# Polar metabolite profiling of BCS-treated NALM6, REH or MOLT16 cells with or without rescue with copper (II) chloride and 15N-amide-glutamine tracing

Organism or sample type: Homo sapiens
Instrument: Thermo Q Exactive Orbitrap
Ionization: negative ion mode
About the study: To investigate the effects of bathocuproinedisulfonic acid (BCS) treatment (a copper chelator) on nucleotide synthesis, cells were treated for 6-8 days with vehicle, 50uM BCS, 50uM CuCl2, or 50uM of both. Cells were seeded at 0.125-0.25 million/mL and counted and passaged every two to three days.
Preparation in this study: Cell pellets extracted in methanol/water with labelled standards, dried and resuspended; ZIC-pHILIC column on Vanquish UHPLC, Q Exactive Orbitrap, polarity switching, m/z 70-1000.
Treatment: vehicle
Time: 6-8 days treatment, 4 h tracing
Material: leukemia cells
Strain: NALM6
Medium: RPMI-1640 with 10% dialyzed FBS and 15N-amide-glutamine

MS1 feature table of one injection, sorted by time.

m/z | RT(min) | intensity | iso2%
81.046 | 10.43 | 2.3e5 | -
615.016 | 10.43 | 2.1e5 | -
294.994 | 10.43 | 1.9e5 | -
86.988 | 10.43 | 1.9e5 | -
504.011 | 10.43 | 1.8e5 | -
364.089 | 10.43 | 1.7e5 | -
412.051 | 10.43 | 1.6e5 | -
87.031 | 10.43 | 1.6e5 | -
382.966 | 10.43 | 1.5e5 | -
139.005 | 10.43 | 1.4e5 | -
377.034 | 10.43 | 1.3e5 | -
335.017 | 10.43 | 1.3e5 | -
87.045 | 10.43 | 1.3e5 | -
306.986 | 10.45 | 1.7e6 | -
209.021 | 10.46 | 4.9e5 | -
147.038 | 10.46 | 4.9e5 | -
91.022 | 10.46 | 4.5e5 | -
76.970 | 10.46 | 4.3e5 | -
219.176 | 10.46 | 3.9e5 | -
95.980 | 10.46 | 3.1e5 | -
86.025 | 10.46 | 2.7e5 | -
199.171 | 10.46 | 2.1e5 | -
113.015 | 10.46 | 1.5e5 | -
424.042 | 10.48 | 2.6e6 | -
406.032 | 10.48 | 2.5e6 | -
257.982 | 10.48 | 2.5e6 | -
351.058 | 10.48 | 1.2e6 | -
110.026 | 10.48 | 8.2e5 | -
184.026 | 10.48 | 7.6e5 | -
440.999 | 10.48 | 7.2e5 | -
156.014 | 10.48 | 4.5e5 | -
227.962 | 10.48 | 4.0e5 | -
350.976 | 10.48 | 4.0e5 | -
140.037 | 10.48 | 3.7e5 | -
154.016 | 10.48 | 3.6e5 | -
233.012 | 10.48 | 3.3e5 | -
109.042 | 10.48 | 2.7e5 | -
422.989 | 10.48 | 2.5e5 | -
439.035 | 10.48 | 2.4e5 | -
175.088 | 10.48 | 1.9e5 | -
